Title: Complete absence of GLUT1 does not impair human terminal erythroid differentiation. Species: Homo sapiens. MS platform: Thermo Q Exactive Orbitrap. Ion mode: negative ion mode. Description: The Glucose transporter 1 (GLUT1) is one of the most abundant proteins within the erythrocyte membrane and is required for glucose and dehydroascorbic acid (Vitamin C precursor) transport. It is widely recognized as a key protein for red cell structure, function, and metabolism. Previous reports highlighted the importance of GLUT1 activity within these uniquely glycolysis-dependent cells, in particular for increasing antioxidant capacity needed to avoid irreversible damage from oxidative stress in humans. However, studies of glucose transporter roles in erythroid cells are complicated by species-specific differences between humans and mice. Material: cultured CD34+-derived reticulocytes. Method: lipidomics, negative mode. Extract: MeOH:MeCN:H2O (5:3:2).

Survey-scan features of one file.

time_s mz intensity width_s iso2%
13 306.0764 5.0e7 4 -
13 302.0516 2.5e7 4 -
13 320.0621 2.4e7 4 -
13 191.0189 2.3e7 5 -
13 240.0509 8.9e6 5 -
13 328.0584 6.3e6 4 -
13 146.0447 6.3e6 4 -
13 342.0440 5.4e6 4 -
13 426.0221 2.4e6 4 -
13 259.0223 2.3e6 4 -
13 132.0290 2.2e6 4 -
13 264.9518 1.7e6 4 -
13 378.1335 1.7e6 4 -
13 347.0398 1.3e6 6 -
13 322.0685 1.2e6 4 -
13 171.0054 1.2e6 4 -
13 346.0558 1.1e6 5 -
13 251.0703 1.1e6 4 -
13 286.9341 1.1e6 10 -
13 527.9707 9.6e5 6 -
13 338.9885 7.6e5 6 -
13 166.9740 3.6e5 12 -
13 305.0802 2.8e5 8 -
15 237.0911 3.3e8 5 -
15 297.0468 4.5e7 5 -
15 215.0323 1.5e7 4 -
15 311.0241 1.5e7 4 41
15 245.0929 1.3e7 4 -
15 179.0552 9.1e6 4 -
15 145.0607 7.1e6 4 -
15 217.0293 5.2e6 4 -
15 377.0533 1.3e6 5 -
15 161.0445 1.1e6 5 -
15 358.0183 6.0e5 5 -
15 234.8687 5.8e5 5 -
15 804.9405 4.7e5 6 -
15 127.0500 4.2e5 4 -
16 319.0946 3.7e7 5 4
16 401.0976 3.5e6 6 -
16 181.0710 2.7e6 6 -
16 354.9114 2.2e6 4 -
16 198.9748 2.2e6 5 -
16 256.9341 2.0e6 4 -
16 338.9372 2.0e6 4 -
16 332.8639 1.8e6 4 -
16 272.9084 1.7e6 4 -
16 203.0199 1.7e6 5 -
16 171.0266 1.7e6 4 -
16 330.8668 1.5e6 4 -
16 356.9083 1.5e6 4 -
16 475.0303 1.5e6 5 -
16 258.9313 1.4e6 4 -
16 340.9342 1.3e6 4 -
16 316.8899 1.3e6 9 -
16 436.9144 1.1e6 5 -
16 459.0565 9.7e5 4 -
16 258.9132 8.4e5 5 -
16 174.9301 7.2e5 6 -
16 200.0539 6.9e5 5 -
16 393.0274 6.3e5 5 -
16 379.0502 4.9e5 4 -
16 541.0590 4.8e5 7 -
16 239.0770 4.3e5 6 -
17 305.0231 1.3e7 6 -
17 387.0263 1.0e7 5 -
17 335.0686 4.8e6 6 -
17 469.0292 4.3e6 4 -
17 280.9786 4.2e6 5 -
17 378.9557 2.7e6 6 -
17 362.9819 2.6e6 5 -
17 296.9526 2.6e6 6 -
17 567.0064 2.2e6 5 -
17 499.0748 2.0e6 5 -
17 551.0326 1.9e6 4 -
17 394.9295 1.9e6 5 -
17 298.9317 1.8e6 6 -
17 417.0716 1.5e6 5 -
17 460.9590 1.5e6 5 -
17 178.9718 1.4e6 8 -
17 282.9577 1.3e6 5 -
17 380.9529 1.3e6 6 -
17 581.0780 1.3e6 5 -
17 282.9757 1.2e6 5 -
17 312.9267 1.1e6 5 -
17 327.0963 1.0e6 4 -
17 597.0519 9.9e5 5 -
17 542.9619 9.3e5 5 -
17 633.0356 7.6e5 4 -
17 396.9268 7.5e5 5 -
17 132.9451 7.2e5 7 -
17 478.9300 7.0e5 5 -
17 560.9333 5.8e5 5 -
17 663.0812 5.5e5 5 -
17 337.0656 5.2e5 5 -
17 634.8673 5.1e5 4 -
17 632.8687 5.0e5 5 -
17 200.9539 4.8e5 6 -
17 544.9595 4.5e5 4 -
17 314.9240 4.2e5 5 -
17 372.8643 4.2e5 6 -
17 655.0109 4.2e5 5 -
17 714.8719 3.9e5 5 -
17 526.9878 3.6e5 4 -
17 566.8391 3.5e5 5 -
17 648.8423 3.4e5 5 -
17 454.8675 3.3e5 6 -
17 642.9387 3.1e5 5 -
17 716.8700 3.1e5 5 -
17 698.8976 3.0e5 4 -
17 737.0142 3.0e5 5 -
17 568.8370 2.8e5 5 -
17 134.9422 2.6e5 5 -
17 657.0103 2.2e5 5 -
18 141.0157 4.1e7 7 1
18 223.0196 8.4e6 6 -
18 156.9898 6.4e6 7 8
18 320.9970 6.1e6 5 -
18 403.0000 5.7e6 5 -
18 418.9741 3.8e6 5 -
18 485.0033 3.2e6 5 -
18 500.9774 2.7e6 5 14
18 336.9711 2.3e6 6 12
18 238.9936 2.0e6 6 -
18 582.9803 1.8e6 5 -
18 353.0489 1.6e6 6 -
18 476.9327 1.5e6 5 -
18 598.9544 1.4e6 4 -
18 516.9510 1.4e6 5 21
18 558.9359 1.3e6 5 -
18 434.9478 1.3e6 6 -
18 574.9098 1.0e6 5 -
18 664.9837 9.7e5 5 -
18 314.9057 9.2e5 6 -
18 515.0487 9.1e5 5 -
18 649.0097 9.1e5 5 -
18 680.9576 9.0e5 4 -
18 656.9131 8.4e5 5 -
18 380.9347 7.8e5 6 -
18 492.9068 7.8e5 5 -
18 640.9390 7.1e5 5 -
18 396.9086 6.7e5 6 -
18 672.8870 6.4e5 4 -
18 410.9036 6.0e5 6 -
18 590.8838 5.9e5 7 -
18 738.9165 5.9e5 4 -
18 762.9606 5.7e5 4 -
18 614.9281 5.6e5 4 -
18 679.0552 5.4e5 5 -
18 696.9312 5.2e5 4 -
18 746.9869 5.1e5 4 -
18 754.8903 4.7e5 4 -
18 695.0290 4.6e5 4 -
18 624.9651 4.4e5 5 -
18 494.9042 4.1e5 5 -
18 532.9243 4.1e5 7 -
18 778.9326 4.0e5 6 -
18 462.9379 3.9e5 6 -
18 352.9449 3.7e5 5 -
18 371.0593 3.6e5 6 -
18 613.0258 3.5e5 4 -
18 412.9008 3.4e5 6 -
18 592.8819 3.2e5 4 -
18 674.8851 3.1e5 4 -
18 600.9529 3.1e5 4 -
18 508.8804 3.0e5 4 -
18 494.8856 2.8e5 4 -
18 770.8645 2.6e5 4 -
18 436.9455 2.4e5 5 -
18 584.9786 2.3e5 4 -
18 216.9281 2.2e5 5 -
18 254.9676 2.1e5 5 -
18 576.8877 2.0e5 5 -
19 194.9458 2.9e5 8 -
19 259.0734 2.4e5 6 -
19 360.9895 2.3e5 4 -
19 376.9633 1.9e5 4 -
19 345.0157 1.9e5 4 -
19 680.8735 1.7e5 3 -
21 145.0970 2.0e5 8 -
22 505.9883 3.6e5 15 -
24 235.0755 3.9e5 16 -
24 158.9744 3.4e5 14 -
25 242.1758 3.8e5 3 -
25 144.0443 4.0e5 4 -
28 221.1178 6.1e5 4 -
38 309.1708 2.0e5 4 -
42 143.1066 6.6e5 6 -
47 309.1708 5.4e5 5 -
52 192.0658 1.7e5 9 -
59 180.8586 2.6e5 30 -
60 293.1758 1.1e7 4 2
60 236.1050 3.8e6 4 1
60 221.1541 2.5e6 4 1
60 375.1787 3.9e5 4 -
60 220.1462 5.0e5 4 -
60 277.1807 4.4e5 5 -
63 134.8934 8.9e5 23 -
63 136.8904 3.0e5 23 -
63 306.0765 2.4e5 9 -
63 153.8675 2.4e5 7 -
